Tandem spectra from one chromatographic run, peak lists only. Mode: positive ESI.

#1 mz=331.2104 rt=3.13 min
m/z	Relative intensity
105.0337	6
149.0582	100
150.0639	11
331.2102	28

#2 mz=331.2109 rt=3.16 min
m/z	Relative intensity
105.0336	11
149.0591	100
150.0638	5
209.9629	4
329.1965	6
331.2075	63

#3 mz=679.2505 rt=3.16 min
m/z	Relative intensity
197.0172	6
337.1045	80
338.1052	7
365.1346	100
366.1368	24
594.5925	4

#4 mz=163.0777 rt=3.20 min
m/z	Relative intensity
104.0154	5
105.0322	66
107.0704	7
137.0264	6
139.0361	7
139.9715	5
152.0453	9
152.9902	5
153.0785	6
160.0694	7
163.0740	100

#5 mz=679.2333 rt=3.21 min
m/z	Relative intensity
337.1040	45
338.1024	8
365.1353	100
366.1373	31

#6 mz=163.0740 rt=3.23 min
m/z	Relative intensity
84.9592	5
98.9828	5
105.0333	41
137.0141	4
140.0425	5
148.0572	5
149.0655	7
153.0173	5
160.0694	6
163.0729	100

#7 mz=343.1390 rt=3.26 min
m/z	Relative intensity
105.0321	25
163.0739	100
164.0790	15
212.9863	7

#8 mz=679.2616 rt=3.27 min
m/z	Relative intensity
337.1022	46
338.1058	5
365.0833	4
365.1359	100
366.1383	23

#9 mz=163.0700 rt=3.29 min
m/z	Relative intensity
83.0513	11
104.9746	12
105.0318	100
106.0299	6
116.9643	6
119.0733	5
139.9603	6
149.0636	7
149.9823	7
153.0402	11

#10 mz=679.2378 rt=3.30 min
m/z	Relative intensity
337.1069	62
338.1078	11
365.1366	100
366.1353	22
367.1445	9

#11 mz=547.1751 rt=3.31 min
m/z	Relative intensity
149.0612	5
226.8759	4
233.0768	14
318.9902	4
337.1048	100
338.1058	15
339.1086	5
372.7833	4
382.8758	4

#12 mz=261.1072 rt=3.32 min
m/z	Relative intensity
107.0831	7
139.0663	6
144.9566	6
149.9877	6
151.9370	8
152.0125	6
155.0024	10
158.9104	6
162.9137	5
167.1006	7
167.1344	10
172.9940	6
209.1635	6
247.0809	6
249.8915	6
261.1084	100

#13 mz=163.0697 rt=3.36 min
m/z	Relative intensity
101.9857	7
105.0323	100
115.9887	8
137.0137	8
137.0579	6
138.0250	7
159.0769	6

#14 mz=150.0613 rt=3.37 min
m/z	Relative intensity
86.9932	7
88.0123	11
95.0505	10
99.0014	14
105.0323	100
106.0338	46
136.0278	13
136.0442	9
140.0237	12
150.0609	93

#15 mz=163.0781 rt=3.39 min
m/z	Relative intensity
95.0083	8
99.0617	6
105.0312	27
106.0359	4
118.9780	6
131.0500	8
137.0545	8
139.9824	7
160.0750	7
163.0742	100

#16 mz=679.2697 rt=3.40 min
m/z	Relative intensity
337.1050	41
338.1083	16
365.1349	100
366.1380	25

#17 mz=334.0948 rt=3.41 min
m/z	Relative intensity
105.0328	6
149.0591	100
150.0648	19
151.0988	5
334.0958	23

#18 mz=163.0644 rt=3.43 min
m/z	Relative intensity
89.0398	18
95.0493	15
104.9942	17
105.0307	100
106.0328	19
107.0149	19
117.9788	13
128.0508	34
139.9816	23
140.0595	17
149.0673	21

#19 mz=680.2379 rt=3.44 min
m/z	Relative intensity
105.0287	5
215.0015	5
337.0688	5
337.1060	98
338.1103	8
339.1182	6
340.1036	5
365.1349	100
366.1401	28
367.1457	5
401.8759	5

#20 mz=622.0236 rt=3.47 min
m/z	Relative intensity
150.8952	5
163.0755	6
179.0803	5
201.1603	7
222.0211	6
245.9309	7
260.9732	5
264.9321	5
274.9102	5
288.9351	5
289.9203	8
306.9381	5
307.1732	7
314.8712	5
317.9850	5
325.0616	6
337.1014	5
338.1120	5
374.9517	5
384.0061	7
395.9727	5
413.9775	5
420.1316	5
435.9502	5
455.9989	5
466.9774	8
467.5191	5
475.9890	8
479.2802	6
484.4571	8
485.0846	5
504.4324	7
505.9395	5
524.0388	5
603.1064	5
622.0239	100

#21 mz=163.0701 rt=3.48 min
m/z	Relative intensity
84.9583	26
105.0317	100
116.9459	9
120.9811	11
135.9451	9
137.0558	25
140.0621	14
142.0118	8
149.0671	10
152.0630	13
160.0608	14

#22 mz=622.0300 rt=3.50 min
m/z	Relative intensity
149.0587	7
164.9219	8
165.0518	7
167.9410	6
191.9633	8
203.9641	6
215.0202	7
225.0315	6
229.0408	6
251.9474	8
264.9620	6
269.9330	9
284.8857	7
287.0616	8
289.9459	10
308.1566	12
323.6808	10
337.1147	8
358.1046	6
365.1388	11
389.0415	8
391.9800	7
425.9229	7
455.9902	8
457.9344	10
477.9924	7
480.5113	6
490.8470	7
495.3079	8
497.8920	6
514.5565	6
538.7275	7
539.9988	9
541.0291	8
558.0131	9
622.0234	100

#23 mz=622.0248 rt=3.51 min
m/z	Relative intensity
84.0445	6
106.0408	7
120.8604	7
181.0019	7
183.9865	7
193.0453	6
197.8743	7
228.9085	9
233.0861	8
249.9392	9
255.7907	6
277.0052	9
278.1695	8
285.9578	5
290.0005	7
292.9385	6
294.9871	7
307.0389	7
329.9467	7
337.1097	14
391.9781	6
406.4706	8
415.9798	7
434.0524	6
436.0406	6
446.3556	7
451.4675	8
456.4153	6
457.3896	11
457.9734	7
463.3023	6
472.8145	6
479.0133	7
558.0438	10
620.4005	6
622.0289	100

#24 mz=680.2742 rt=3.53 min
m/z	Relative intensity
243.1012	5
337.1063	60
338.1141	9
365.1354	100
366.1353	21
383.9322	4
393.0900	5
597.7042	4

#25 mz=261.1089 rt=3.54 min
m/z	Relative intensity
82.0272	11
171.9597	8
172.0473	10
188.9392	5
215.0167	7
215.9328	8
221.0667	7
224.1808	8
236.9502	5
241.0833	8
254.9152	6
254.9525	6
261.1118	100

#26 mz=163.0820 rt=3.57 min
m/z	Relative intensity
75.0228	6
77.0382	9
105.0328	100
106.0366	6
119.0427	6
135.0369	5

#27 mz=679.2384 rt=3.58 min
m/z	Relative intensity
337.1033	43
338.1142	15
365.1349	100
366.1404	19
483.0592	4

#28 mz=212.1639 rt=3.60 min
m/z	Relative intensity
77.0373	6
83.0203	7
84.9618	7
105.0318	63
119.0888	9
149.0337	5
149.0594	100
149.9407	15
149.9862	6
150.0515	8
162.9871	8
178.9987	6
189.0112	8
191.0269	7
196.9678	8
200.1004	8

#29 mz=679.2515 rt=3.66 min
m/z	Relative intensity
337.1037	38
338.1007	12
365.1356	100
366.1357	21

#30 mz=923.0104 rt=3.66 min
m/z	Relative intensity
185.9453	3
229.9209	9
236.9585	2
238.9533	3
245.9388	5
247.9321	6
248.9077	2
250.9122	5
289.9389	3
293.9279	2
299.9213	3
319.9343	4
320.9208	3
321.9299	11
339.9427	4
342.9083	3
365.1376	3
433.9420	10
434.9384	2
453.9478	7
454.9319	3
543.9575	3
545.9520	3
563.9537	3
565.9577	12
566.9466	2
675.9807	7
677.9742	18
678.9815	7
789.9227	3
789.9889	47
790.9988	5
923.0162	100

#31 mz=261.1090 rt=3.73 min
m/z	Relative intensity
136.9326	10
174.0523	5
175.0253	6
179.0090	8
229.0749	9
233.0761	8
243.1547	6
255.0319	7
256.9810	6
258.8669	8
261.1113	100

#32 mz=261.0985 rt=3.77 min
m/z	Relative intensity
121.0279	39
164.9278	76
166.9826	54
175.0250	61
193.0862	51
194.9009	100
196.0051	39
196.9205	41
197.1565	54
201.0007	66
205.1221	59
207.1264	51
208.0591	76
217.9220	49
221.0117	80
223.0081	61
238.9265	44
245.0853	44
245.1508	63

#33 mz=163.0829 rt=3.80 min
m/z	Relative intensity
105.0323	100
135.0087	6
139.9788	7
145.0597	6
149.0626	7
151.0410	7
159.0634	9

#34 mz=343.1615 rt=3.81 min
m/z	Relative intensity
105.0317	15
106.0375	4
115.0654	4
143.8887	4
163.0751	100
164.0791	16
318.1086	4

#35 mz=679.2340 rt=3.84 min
m/z	Relative intensity
337.1034	65
338.1094	11
365.1364	100
366.1426	37
492.9460	5

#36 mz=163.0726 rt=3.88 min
m/z	Relative intensity
84.9585	7
105.0319	41
115.0535	5
135.0842	6
139.9857	4
152.0231	7
163.0755	100

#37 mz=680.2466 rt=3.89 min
m/z	Relative intensity
337.1036	68
338.1062	15
365.1357	100
366.1345	28

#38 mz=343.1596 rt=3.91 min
m/z	Relative intensity
105.0320	26
106.0361	8
163.0756	100
164.0782	33
296.9163	6

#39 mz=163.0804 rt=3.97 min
m/z	Relative intensity
95.0476	15
99.0781	14
105.0318	100
106.0325	11
107.0542	14
132.9742	8

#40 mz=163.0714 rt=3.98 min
m/z	Relative intensity
89.9401	4
100.8652	6
105.0322	58
107.0496	5
139.0533	6
163.0748	100

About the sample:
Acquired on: maXis
This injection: run type: blank
Project: Danone fermentation study
Repository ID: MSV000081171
